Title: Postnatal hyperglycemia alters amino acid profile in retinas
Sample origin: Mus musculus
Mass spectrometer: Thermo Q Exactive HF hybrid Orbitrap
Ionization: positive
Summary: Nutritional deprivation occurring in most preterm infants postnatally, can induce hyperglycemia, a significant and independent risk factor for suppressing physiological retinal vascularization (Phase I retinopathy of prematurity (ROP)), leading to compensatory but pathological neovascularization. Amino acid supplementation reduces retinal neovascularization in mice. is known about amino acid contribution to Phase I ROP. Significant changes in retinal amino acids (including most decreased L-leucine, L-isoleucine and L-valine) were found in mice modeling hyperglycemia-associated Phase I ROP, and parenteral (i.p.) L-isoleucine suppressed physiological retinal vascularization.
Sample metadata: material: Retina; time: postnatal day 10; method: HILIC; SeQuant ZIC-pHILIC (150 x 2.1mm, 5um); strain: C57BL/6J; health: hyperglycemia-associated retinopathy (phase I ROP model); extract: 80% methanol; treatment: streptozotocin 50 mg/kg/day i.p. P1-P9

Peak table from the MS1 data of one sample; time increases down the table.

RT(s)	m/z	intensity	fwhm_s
178	189.046	1.1e5	10
178	262.123	1.0e5	15
178	336.119	8.5e4	15
178	213.091	8.4e4	10
178	468.308	8.4e4	13
178	234.134	8.2e4	13
178	257.179	8.2e4	11
178	243.116	7.5e4	9
178	151.031	7.4e4	9
178	190.050	7.3e4	34
178	237.086	7.3e4	11
178	237.092	7.0e4	10
178	204.069	5.2e4	6
178	255.008	5.1e4	12
178	494.324	4.6e4	11
178	123.117	4.4e4	27
178	292.073	4.2e4	12
180	240.028	4.2e5	13
180	222.113	3.7e5	13
180	214.157	3.5e5	11
180	258.149	3.1e5	18
180	395.338	2.1e5	9
180	131.082	9.9e4	13
180	220.145	8.4e4	10
180	287.153	8.4e4	10
180	246.170	7.8e4	16
180	222.787	7.2e4	13
180	188.164	6.8e4	13
180	904.777	6.6e4	21
180	240.231	5.2e4	7
181	279.133	3.8e5	13
181	425.312	2.3e5	10
181	215.096	1.7e5	11
181	224.020	1.4e5	15
181	163.031	1.3e5	15
181	89.072	1.3e5	11
181	158.074	1.2e5	10
181	147.095	1.1e5	8
181	152.026	1.1e5	15
181	257.106	9.6e4	11
181	520.333	9.3e4	10
181	195.113	7.9e4	14
181	221.092	6.7e4	16
181	333.088	6.6e4	20
181	396.311	6.4e4	15
181	202.101	6.1e4	10
181	238.365	5.8e4	9
182	124.087	3.5e5	19
182	370.295	2.7e5	14
182	324.083	2.5e5	14
182	233.110	2.4e5	18
182	183.102	2.4e5	14
182	216.196	1.9e5	15
182	281.044	1.9e5	15
182	218.139	1.7e5	13
182	172.146	1.6e5	9
182	155.107	1.5e5	14
182	220.133	1.5e5	22
182	200.085	1.4e5	10
182	476.307	1.2e5	10
182	256.091	1.1e5	13
182	245.143	1.1e5	8
182	211.133	8.7e4	35
182	123.081	7.5e4	21
182	234.149	6.6e4	11
182	204.138	6.6e4	14
182	373.314	6.6e4	14
182	261.977	6.4e4	22
182	199.133	5.6e4	22
182	252.984	5.4e4	19
182	151.112	3.3e4	20
184	254.094	3.5e5	11
184	253.979	2.6e5	37
184	340.233	2.3e5	11
184	237.123	2.1e5	9
184	282.073	1.8e5	14
184	432.280	1.6e5	12
184	286.143	1.3e5	9
184	368.279	1.3e5	14
184	259.982	1.2e5	28
184	323.206	1.1e5	11
184	192.102	8.6e4	15
184	279.170	8.2e4	12
184	115.076	6.7e4	22
184	376.190	6.3e4	10
184	295.057	6.0e4	8
184	198.185	4.5e4	8
184	142.123	4.4e4	20
184	157.097	4.4e4	18
184	305.153	4.3e4	8
184	828.552	4.1e4	11
185	97.065	1.0e5	12
185	207.113	9.8e4	8
185	217.118	9.0e4	11
185	169.122	7.7e4	23
185	276.059	6.6e4	8
185	176.071	4.5e4	7
185	204.160	4.3e4	6
185	83.075	3.7e4	32
185	269.174	3.3e4	11
186	226.180	2.6e5	11
186	228.105	1.3e5	13
186	231.116	1.2e5	11
186	227.139	5.9e4	11
186	325.121	5.7e4	8
186	117.091	5.7e4	9
186	371.228	4.8e4	11
186	329.005	4.1e4	85
186	414.321	3.8e4	9
188	210.170	3.8e5	9
188	388.254	2.3e5	12
188	209.117	1.7e5	9
188	256.201	1.6e5	11
188	211.144	9.2e4	14
188	186.095	5.9e4	11
188	211.123	5.5e4	18
188	239.128	4.8e4	12
188	278.038	4.7e4	8
188	120.081	4.2e4	14
188	354.409	3.3e4	18
188	165.102	3.2e4	9
189	136.087	1.2e5	9
189	179.064	1.0e5	9
189	402.205	9.6e4	12
189	260.142	8.5e4	8
189	227.128	8.5e4	9
189	154.097	6.7e4	9
189	218.132	6.7e4	9
189	182.081	6.4e4	15
189	134.097	6.1e4	9
189	133.080	5.6e4	18
189	223.154	4.7e4	6
189	170.088	4.3e4	6
189	313.175	4.0e4	16
189	126.092	3.6e4	16
190	128.107	3.6e5	8
190	164.074	2.0e5	9
190	131.118	1.9e5	8
190	145.043	1.8e5	8
190	533.325	1.5e5	15
190	187.054	1.1e5	9
190	165.139	5.7e4	12
190	139.112	3.7e4	19
190	288.144	3.5e4	13
190	168.946	3.4e4	5
190	229.086	3.3e4	11
192	344.228	3.6e5	8
192	142.098	1.6e5	7
192	172.133	1.6e5	20
192	243.145	1.5e5	8
192	187.108	1.2e5	8
192	184.108	1.1e5	9
192	267.180	1.1e5	9
192	245.186	1.1e5	9
192	203.139	9.4e4	13
192	248.128	7.3e4	8
192	232.154	6.5e4	19
192	306.137	6.1e4	11
192	247.154	4.8e4	6
192	114.055	4.8e4	12
192	327.201	4.4e4	5
192	220.154	4.0e4	13
193	151.123	1.9e5	9
193	204.116	1.8e5	8
193	201.134	1.5e5	8
193	218.096	1.5e5	9
193	386.290	1.3e5	12
193	190.144	1.2e5	11
193	230.175	1.2e5	8
193	388.306	1.0e5	12
193	219.113	9.1e4	11
193	221.128	8.3e4	11
193	212.164	6.8e4	12
193	393.225	5.2e4	9
193	383.734	5.2e4	15
193	353.232	4.5e4	9
193	326.217	4.4e4	8
193	169.133	3.8e4	12
193	328.248	3.7e4	8
193	444.249	3.2e4	6
194	215.139	3.4e5	8
194	316.248	3.1e5	9
194	283.175	1.6e5	7
194	384.274	1.6e5	11
194	262.165	1.2e5	9
194	212.139	1.0e5	8
194	111.117	8.3e4	8
194	260.106	7.8e4	8
194	204.102	6.4e4	11
194	215.128	6.1e4	8
194	255.025	5.6e4	7
194	183.113	5.5e4	10
194	403.705	5.2e4	13
194	257.149	4.7e4	22
194	229.100	4.7e4	8
194	198.112	4.5e4	14
194	213.148	4.0e4	6
194	250.165	3.8e4	6
194	154.123	3.5e4	11
196	199.108	2.2e5	7
196	107.050	1.9e5	8
196	314.232	1.8e5	8
196	216.069	1.7e5	7
196	276.123	1.5e5	7
196	177.112	1.3e5	8
196	230.132	1.3e5	8
196	264.022	1.2e5	10
196	282.191	1.1e5	7
196	197.117	1.1e5	10
196	158.118	8.8e4	14
196	170.118	7.6e4	14
196	266.021	6.4e4	7
196	233.138	6.2e4	6
196	204.069	6.1e4	9
196	215.175	5.8e4	11
196	212.020	5.7e4	11
196	549.321	5.2e4	6
196	382.259	5.0e4	8
196	318.137	4.7e4	6
196	181.097	4.1e4	13
196	179.107	3.8e4	12
196	168.102	3.6e4	8
196	274.110	3.5e4	11
196	195.102	3.4e4	14
196	212.128	3.4e4	11
197	229.154	4.3e5	6
197	196.097	4.0e5	9
197	218.084	3.8e5	7
197	278.105	3.1e5	6
197	358.258	3.0e5	6
197	222.112	3.0e5	7
197	180.081	3.0e5	6
197	282.137	2.6e5	6
197	111.081	2.4e5	6
197	204.123	2.3e5	7
197	244.165	2.2e5	7
197	102.092	2.1e5	9
197	167.107	2.0e5	14
197	120.081	1.9e5	6
197	166.086	1.8e5	7
197	201.160	1.8e5	7
197	230.150	1.7e5	6
197	185.117	1.7e5	14
197	231.170	1.5e5	6
197	171.102	1.4e5	6
197	109.102	1.4e5	10
197	169.086	1.3e5	7
197	201.112	1.3e5	7
197	206.084	1.3e5	6
197	342.264	1.3e5	18
197	153.091	1.2e5	6
197	387.719	1.2e5	8
197	184.060	1.2e5	7
197	119.064	1.2e5	10
197	95.086	1.1e5	7
197	262.110	1.1e5	8
197	220.097	1.0e5	6
197	216.159	9.4e4	6
197	170.081	9.2e4	6
197	233.095	9.2e4	6
197	222.092	8.9e4	7
197	272.160	8.9e4	7
197	285.169	8.7e4	4
197	220.064	8.7e4	4
197	166.097	8.5e4	30
197	141.091	8.3e4	13
197	173.129	8.1e4	6
197	209.138	7.7e4	7
197	112.076	6.9e4	10
197	143.107	6.7e4	9
197	356.243	6.5e4	6
197	300.217	6.4e4	4
197	165.091	6.4e4	7
197	219.123	6.1e4	6
197	260.139	6.0e4	6
197	290.160	5.9e4	7
197	473.240	5.9e4	6
197	213.112	5.6e4	6
197	125.096	5.5e4	7
197	326.980	5.5e4	6
197	199.096	5.5e4	7
197	188.139	5.3e4	6
197	136.076	5.2e4	13
197	246.079	5.1e4	4
197	173.117	5.0e4	6
197	198.149	5.0e4	6
197	210.112	4.8e4	7
197	118.065	4.8e4	14
197	184.133	4.4e4	17
197	143.082	4.2e4	8
197	213.123	4.0e4	11
197	109.065	3.7e4	7
197	216.123	3.7e4	6
197	137.096	3.7e4	6
197	154.086	3.6e4	15
197	101.060	3.6e4	9
197	244.154	3.5e4	16
197	252.123	3.3e4	6
197	160.133	3.3e4	15
197	85.065	3.2e4	8
198	173.074	3.2e5	14
198	307.115	1.8e5	14
198	285.133	1.3e5	10
198	286.201	1.1e5	7
198	261.121	8.5e4	11
198	202.155	7.6e4	7
198	185.128	7.3e4	14
198	277.094	7.0e4	6
198	186.112	6.1e4	25
198	236.149	5.5e4	10
198	364.196	4.5e4	6
198	228.123	4.4e4	31
198	150.055	4.0e4	13
200	330.227	1.8e5	14
202	125.071	1.5e5	72
202	212.149	1.0e5	22
202	212.039	4.2e4	36
202	279.137	3.9e4	22
203	236.073	4.2e4	72
203	97.992	4.1e4	69
203	296.135	3.8e4	19
203	137.984	3.8e4	57
206	143.149	1.1e5	8
207	184.144	2.3e5	15
207	159.095	1.3e5	11
207	250.051	1.2e5	52
207	157.170	1.2e5	42
207	152.128	1.1e5	15
207	174.149	1.0e5	21
207	142.086	8.2e4	34
207	135.102	6.3e4	18
207	298.346	5.2e4	43
207	165.048	4.7e4	14
207	105.074	3.8e4	49
207	86.097	3.6e4	38
207	202.921	3.3e4	34
208	174.112	1.8e5	19
208	215.070	7.8e4	15
208	144.115	5.4e4	15
211	156.102	1.4e5	21
211	143.087	9.6e4	13
211	235.107	4.0e4	20
214	152.016	9.5e4	11
214	224.149	5.9e4	56
214	207.123	3.7e4	60
215	103.087	1.6e5	16
215	219.080	1.2e5	43
215	190.053	8.3e4	32
215	144.927	5.6e4	59
215	227.175	5.4e4	27
215	176.071	4.6e4	16
216	181.026	3.9e5	15
216	218.096	3.3e5	19
216	198.052	3.0e5	15
216	236.091	1.8e5	46
216	222.052	6.5e4	16
216	154.097	4.8e4	19
216	201.069	3.8e4	20
218	145.032	3.9e4	36
220	166.065	2.7e5	34
220	222.079	3.6e4	51
222	260.185	4.3e5	60
222	146.081	2.2e5	17
222	168.946	1.1e5	58
223	176.085	3.4e5	19
223	167.994	3.2e5	12
223	159.059	1.4e5	16
228	110.060	4.6e4	28
230	105.043	8.4e4	71
231	120.056	1.7e5	14
232	151.096	2.9e5	23
234	147.059	4.9e4	15
235	151.032	1.6e5	14
235	168.123	1.3e5	25
235	183.113	3.6e4	29
236	175.108	5.4e4	26
236	105.049	4.1e4	15
238	133.097	5.8e4	25
239	178.029	5.3e4	32
240	174.022	2.2e5	32
240	129.066	4.8e4	28
242	103.956	4.2e4	23
243	130.967	9.7e4	26
245	86.061	3.0e5	18
245	233.915	2.6e5	16
245	299.094	7.6e4	26
245	256.059	5.9e4	71
245	237.911	4.5e4	17
245	282.110	4.2e4	34
245	402.070	3.9e4	26
246	142.097	1.4e5	27
246	144.065	1.2e5	53
246	127.087	8.1e4	30
246	134.081	6.4e4	24
246	330.948	4.5e4	38
246	509.185	3.4e4	26
248	123.030	1.3e5	5
248	132.965	4.5e4	26
249	123.080	1.9e5	7
249	144.102	3.9e4	26
